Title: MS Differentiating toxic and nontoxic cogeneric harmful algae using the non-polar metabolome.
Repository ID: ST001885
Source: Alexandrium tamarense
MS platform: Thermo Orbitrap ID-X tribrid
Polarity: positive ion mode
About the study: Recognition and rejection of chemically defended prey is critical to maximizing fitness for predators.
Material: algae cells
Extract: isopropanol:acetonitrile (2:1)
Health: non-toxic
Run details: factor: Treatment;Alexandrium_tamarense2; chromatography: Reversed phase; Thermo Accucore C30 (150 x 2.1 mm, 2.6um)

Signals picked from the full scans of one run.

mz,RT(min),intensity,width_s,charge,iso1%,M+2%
750.559,9.44,5.9e5,21,-,-,-
1253.041,9.44,5.1e5,6,-,-,-
313.274,9.44,5.0e5,4,-,-,-
880.870,9.44,1.5e6,4,1,61,26
934.916,9.44,1.2e6,4,1,62,20
894.885,9.44,1.2e6,4,1,54,21
815.747,9.44,8.9e5,4,1,65,17
948.932,9.44,8.1e5,4,1,91,31
869.794,9.44,5.5e5,4,1,42,-
1155.950,9.46,1.4e6,4,1,81,33
1303.058,9.46,8.6e5,6,1,106,53
1201.010,9.46,5.6e5,18,-,-,-
764.574,9.46,5.3e5,39,1,46,-
1221.073,9.47,1.4e6,4,1,76,33
1235.089,9.47,9.0e5,5,1,80,35
1254.045,9.47,5.6e5,5,-,-,-
1126.994,9.48,3.0e6,5,1,90,-
1050.964,9.48,8.8e5,4,1,70,22
961.820,9.48,5.4e5,4,1,63,-
1026.943,9.49,7.9e5,4,1,89,-
1040.958,9.49,6.1e5,3,1,81,-
911.804,9.50,3.0e6,4,1,59,21
1795.663,9.50,5.7e5,3,1,122,79
1187.088,9.50,5.7e5,4,1,87,39
806.796,9.51,3.1e6,3,1,61,13
1048.948,9.51,1.3e6,3,1,79,-
1022.932,9.51,1.1e6,3,1,67,22
1081.935,9.51,8.8e5,4,1,67,27
1034.927,9.51,8.7e5,3,1,70,33
1147.057,9.51,8.6e5,4,1,88,34
1173.073,9.51,8.2e5,4,1,91,-
1107.950,9.51,8.0e5,4,1,61,35
464.373,9.51,6.5e5,149,-,-,-
1161.073,9.51,5.8e5,5,1,82,43
964.927,9.52,1.4e6,3,1,64,23
1074.964,9.52,1.0e6,4,1,68,-
885.789,9.52,5.8e5,4,1,68,20
950.911,9.53,1.9e6,3,1,71,20
371.316,9.53,1.6e6,53,1,25,-
982.880,9.54,3.9e6,6,1,67,-
1319.235,9.54,3.1e6,3,1,103,48
1129.010,9.54,3.0e6,4,1,93,36
770.681,9.54,2.5e6,3,1,61,16
279.159,9.54,1.5e6,147,-,-,-
1359.266,9.54,1.0e6,3,1,107,53
1205.041,9.54,7.5e5,5,1,77,33
1421.282,9.54,6.9e5,3,1,107,50
1002.943,9.54,6.7e5,4,1,81,28
668.634,9.54,6.5e5,4,1,50,-
1199.088,9.54,5.3e5,4,1,80,-
836.728,9.55,3.3e6,3,1,66,19
1179.024,9.55,2.8e6,5,1,86,35
1307.235,9.55,7.9e5,3,1,97,58
1016.958,9.55,5.3e5,4,1,68,21
1100.979,9.56,3.9e6,4,1,79,-
1293.219,9.56,2.3e6,3,1,106,52
369.352,9.56,1.4e6,4,1,30,-
338.342,9.56,8.6e5,144,-,-,-
1333.250,9.56,7.0e5,3,1,80,39
1171.057,9.56,5.1e5,4,1,86,-
1281.219,9.56,5.0e5,3,1,85,52
1267.203,9.56,1.7e6,3,1,109,43
1891.788,9.56,5.8e5,2,1,116,84
1917.804,9.56,4.7e5,3,1,150,-
984.895,9.57,1.8e6,4,1,69,19
1105.993,9.57,7.4e5,3,1,32,-
1078.974,9.58,4.1e6,3,1,80,27
1028.958,9.58,3.9e6,3,1,67,27
1092.989,9.58,3.2e6,4,1,69,33
1042.974,9.58,2.9e6,3,1,70,27
1013.851,9.58,2.3e6,4,1,74,25
963.835,9.58,1.4e6,4,1,76,20
1119.005,9.58,5.9e5,3,1,100,46
968.901,9.58,5.8e5,3,1,93,30
1039.866,9.58,4.7e5,4,1,103,30
892.869,9.60,1.6e6,4,1,54,20
838.822,9.61,4.1e6,3,1,60,17
479.392,9.61,3.0e6,166,-,-,-
1060.927,9.61,7.7e5,3,1,70,27
908.901,9.61,7.3e5,3,1,57,29
922.916,9.61,5.9e5,3,1,71,21
1105.010,9.62,3.6e6,4,1,89,30
1175.089,9.62,8.2e5,4,1,57,23
1109.966,9.62,6.7e5,4,1,69,31
1189.104,9.62,5.3e5,4,1,86,34
1076.979,9.63,1.9e6,3,1,70,-
1201.104,9.63,7.0e5,3,1,79,38
1135.982,9.63,6.4e5,4,1,77,-
1084.984,9.63,5.6e5,4,1,77,29
1215.120,9.63,5.1e5,4,1,79,35
886.838,9.64,2.5e6,3,1,69,22
1050.964,9.64,9.1e5,4,1,70,30
1011.915,9.64,5.0e5,3,1,42,-
1102.995,9.65,1.0e6,4,1,70,-
1257.073,9.65,5.4e5,6,1,88,50
1004.958,9.66,3.2e6,3,1,66,25
1018.974,9.66,2.2e6,3,1,72,26
939.835,9.67,1.9e6,3,1,67,21
978.942,9.67,1.3e6,3,1,59,22
1233.089,9.67,4.7e5,4,1,84,44
992.958,9.67,1.0e6,3,1,71,21
994.916,9.67,6.9e5,4,1,82,-
913.820,9.67,6.5e5,3,1,70,20
1241.021,9.68,2.0e6,3,1,95,42
1030.974,9.68,8.6e5,4,1,83,23
965.851,9.68,7.0e5,3,1,68,21
1044.989,9.69,6.7e5,4,1,72,-
1403.328,9.71,2.2e6,3,1,97,61
996.932,9.72,2.8e6,3,1,70,25
1036.927,9.72,1.1e6,3,1,63,28
986.911,9.72,7.7e5,6,1,66,-
458.420,9.73,9.1e5,167,-,-,-
448.327,9.73,5.7e5,154,-,-,-
1088.958,9.74,1.9e6,3,1,68,29
1377.313,9.74,1.7e6,3,1,112,55
1360.286,9.74,5.1e5,3,1,98,49
1133.042,9.75,1.8e6,4,1,75,29
1351.297,9.75,9.2e5,4,1,109,58
920.901,9.75,6.3e5,3,1,62,16
866.854,9.76,1.6e6,3,1,54,16
1105.010,9.76,1.6e6,4,1,63,22
1334.271,9.76,1.2e6,3,1,95,57
1261.120,9.78,8.0e5,4,1,88,42
1090.989,9.78,6.9e5,3,1,70,32
1078.995,9.78,5.1e5,3,1,72,29
988.927,9.79,9.4e5,4,1,58,22
1032.989,9.80,3.7e6,3,1,72,27
967.866,9.80,2.8e6,4,1,62,19
1047.005,9.80,2.7e6,4,1,69,27
936.896,9.81,3.7e6,3,1,66,23
1006.974,9.81,4.6e5,3,1,70,26
1119.020,9.91,3.5e6,4,1,84,37
990.942,9.95,6.2e5,3,1,71,23
480.396,9.96,4.7e5,135,-,-,-
922.916,10.08,6.4e5,4,1,65,19
1301.166,10.18,6.7e5,4,1,114,62
1269.234,10.89,5.1e5,5,1,95,42
493.408,10.99,1.5e6,155,-,-,-
430.914,11.31,5.2e5,72,-,-,-
413.266,11.54,3.5e6,109,-,-,-
414.270,11.58,8.9e5,107,-,-,-
393.297,11.68,5.3e5,97,1,27,-
301.141,11.70,1.5e6,108,-,-,-
702.864,11.74,1.4e6,6,-,-,-
838.838,11.74,9.6e5,6,1,14,-
922.786,11.76,3.8e6,2,1,65,15
868.739,11.76,3.6e6,2,1,60,30
968.770,11.76,3.2e6,2,1,68,-
918.755,11.76,2.9e6,2,1,70,-
894.755,11.76,2.5e6,2,1,64,-
822.755,11.76,2.4e6,2,1,52,-
848.770,11.76,2.2e6,2,1,47,-
876.802,11.76,2.0e6,2,1,81,-
896.770,11.76,1.9e6,2,1,90,-
850.786,11.76,1.8e6,2,1,54,16
658.541,11.76,1.7e6,2,1,31,-
872.770,11.76,1.6e6,2,1,51,-
846.755,11.76,1.5e6,2,1,54,-
700.627,11.76,1.5e6,2,1,32,-
942.755,11.76,1.5e6,2,1,57,-
916.739,11.76,1.4e6,2,1,57,-
890.723,11.76,1.4e6,3,1,70,-
818.724,11.76,1.3e6,2,1,56,-
940.739,11.76,1.2e6,2,1,60,-
840.708,11.76,1.2e6,2,1,44,-
888.708,11.76,1.2e6,2,1,62,-
914.723,11.76,1.1e6,2,1,66,-
844.739,11.76,1.0e6,2,1,66,-
866.724,11.76,1.0e6,2,-,-,-
886.692,11.76,1.0e6,2,1,58,-
786.588,11.76,1.0e6,3,1,54,-
794.724,11.76,9.9e5,2,1,51,-
926.744,11.76,9.8e5,2,1,39,28
912.729,11.76,9.4e5,2,1,52,-
921.774,11.76,9.2e5,3,-,-,-
934.692,11.76,8.1e5,3,-,-,-
730.541,11.76,7.6e5,3,1,61,-
875.790,11.76,7.3e5,3,-,-,-
630.509,11.76,7.3e5,2,1,40,-
886.619,11.76,7.2e5,2,-,-,-
684.556,11.76,6.6e5,2,-,-,-
932.676,11.76,6.5e5,3,-,-,-
948.802,11.76,6.2e5,2,1,45,-
680.525,11.76,6.0e5,3,-,-,-
864.708,11.76,5.9e5,3,-,-,-
862.692,11.76,5.5e5,2,-,-,-
436.342,11.76,5.4e5,4,1,28,-
699.596,11.76,5.3e5,3,-,-,-
994.786,11.76,5.2e5,2,-,-,-
973.726,11.76,5.1e5,2,1,67,-
705.583,11.76,5.1e5,2,1,42,-
952.833,11.76,5.1e5,2,-,-,-
922.713,11.76,4.9e5,3,1,86,68
608.525,11.76,4.8e5,2,-,-,-
908.697,11.76,4.7e5,3,-,-,-
226.951,11.77,2.5e6,6,1,3,-
430.914,11.77,2.1e6,7,-,-,-
566.889,11.77,1.4e6,7,1,9,-
634.876,11.77,1.2e6,7,1,15,4
770.851,11.77,1.1e6,7,-,-,-
362.926,11.77,1.1e6,7,1,4,-
906.826,11.77,8.7e5,6,-,-,-
974.813,11.77,8.0e5,6,1,31,7
1042.801,11.77,6.6e5,6,1,16,-
158.964,11.77,5.3e5,6,-,-,-
498.901,11.78,1.4e6,7,1,7,-
800.604,11.91,1.2e6,6,1,52,17
814.619,11.91,7.1e5,6,1,52,14
